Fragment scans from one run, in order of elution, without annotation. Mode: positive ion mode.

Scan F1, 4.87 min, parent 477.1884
m/z,intensidade
459.273,10000
275.236,4766
441.264,3667
185.039,3176
413.301,2974
187.146,2913
437.268,2871
442.262,2465
460.272,2362
217.161,2200
161.135,2179
227.094,1874
213.156,1833
273.223,1609
145.101,1588
109.100,1569
381.243,1548
457.289,1527

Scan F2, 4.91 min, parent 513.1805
m/z,intensidade
467.274,10000
511.264,5066
468.277,5045
495.269,2523
469.278,826
221.036,796
240.989,644
452.278,545
496.280,545
510.258,545
475.294,538
431.183,477
439.246,477
472.137,447
183.066,409
193.079,402
291.096,402
273.230,394

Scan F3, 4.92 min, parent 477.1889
m/z,intensidade
459.272,10000
441.261,4185
275.236,2455
460.273,2355
257.224,1414
187.148,1322
185.042,1295
125.023,1232
442.262,1141
188.149,1087
417.258,969
199.058,897
149.129,887
189.162,788
145.099,761
267.125,761
167.067,752
269.222,752

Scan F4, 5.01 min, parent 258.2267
m/z,intensidade
256.262,10000
207.174,3210
256.301,2676
239.152,2594
178.948,2223
205.097,2223
241.116,2181
234.129,2140
97.080,2099
219.127,2016
151.108,1975
190.176,1975
201.163,1975
147.092,1894
153.019,1853
134.940,1688
177.962,1646
219.094,1646

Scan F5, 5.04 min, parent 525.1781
m/z,intensidade
251.052,10000
481.289,8453
523.263,4550
424.249,4050
483.271,3601
447.249,3050
485.304,2950
205.174,2750
474.713,2750
153.049,2700
151.082,2601
315.126,2550
482.301,2550
513.734,2550
257.220,2500
423.247,2500
294.931,2450
319.209,2450

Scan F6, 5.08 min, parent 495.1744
m/z,intensidade
288.918,10000
493.242,7843
453.217,7500
348.082,7162
457.258,7045
453.261,6934
287.971,6364
109.099,6025
273.224,6025
455.723,6025
485.732,6025
349.260,5798
423.238,5798
219.180,5682
315.227,5682
444.284,5571
457.293,5571
412.920,5455

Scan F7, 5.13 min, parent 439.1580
m/z,intensidade
357.153,10000
254.131,7878
109.100,7344
311.228,7238
399.267,6810
167.065,6384
227.143,6174
145.100,5854
287.280,5639
408.230,5639
414.859,5639
280.081,5534
144.095,5320
337.254,5320
204.063,5214
425.172,5214
186.053,5109
399.184,5000

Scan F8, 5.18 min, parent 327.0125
m/z,intensidade
215.024,10000
251.046,7363
325.162,6544
285.272,6002
196.012,5455
152.060,5364
143.039,5273
285.323,5273
115.963,4818
264.124,4545
153.069,4365
176.983,4183
228.093,4183
154.075,3909
235.040,3818
175.014,3727
213.956,3727
216.027,3727

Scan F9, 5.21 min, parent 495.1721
m/z,intensidade
453.258,10000
454.261,3436
255.204,2791
425.264,2723
457.287,2483
199.153,2280
471.278,2280
273.220,2212
272.280,2041
455.262,1973
141.999,1803
425.225,1803
466.890,1803
464.164,1769
109.097,1735
348.049,1735
447.764,1701
455.304,1701

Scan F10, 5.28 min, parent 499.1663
m/z,intensidade
497.285,10000
485.292,2619
451.239,1631
483.275,1416
275.237,1351
301.153,1318
496.284,1087
429.264,1005
187.150,988
454.318,988
229.066,956
421.273,956
453.290,956
468.228,956
212.054,890
355.232,856
439.254,856
481.267,856

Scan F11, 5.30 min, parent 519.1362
m/z,intensidade
501.227,10000
273.214,9787
471.305,7899
217.016,6711
517.315,6081
273.050,6012
275.227,5871
245.011,5733
229.009,5592
502.229,5455
503.232,5313
105.070,5244
500.305,5244
207.076,4962
503.304,4962
499.304,4893
517.204,4824
491.237,4683

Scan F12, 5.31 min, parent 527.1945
m/z,intensidade
525.280,10000
495.271,3964
508.298,2668
453.264,2334
487.109,2186
482.299,2111
524.302,2111
347.092,2037
525.365,2037
187.148,2000
162.049,1963
244.079,1963
445.299,1963
481.290,1889
243.175,1852
456.279,1814
252.048,1778
450.219,1778

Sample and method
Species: Cyanobacteria
MS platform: maXis
Preparation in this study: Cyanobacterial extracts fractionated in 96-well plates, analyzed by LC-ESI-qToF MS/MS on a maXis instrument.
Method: LC-ESI-qToF MS/MS, maXis
Project: Cyanobacteria
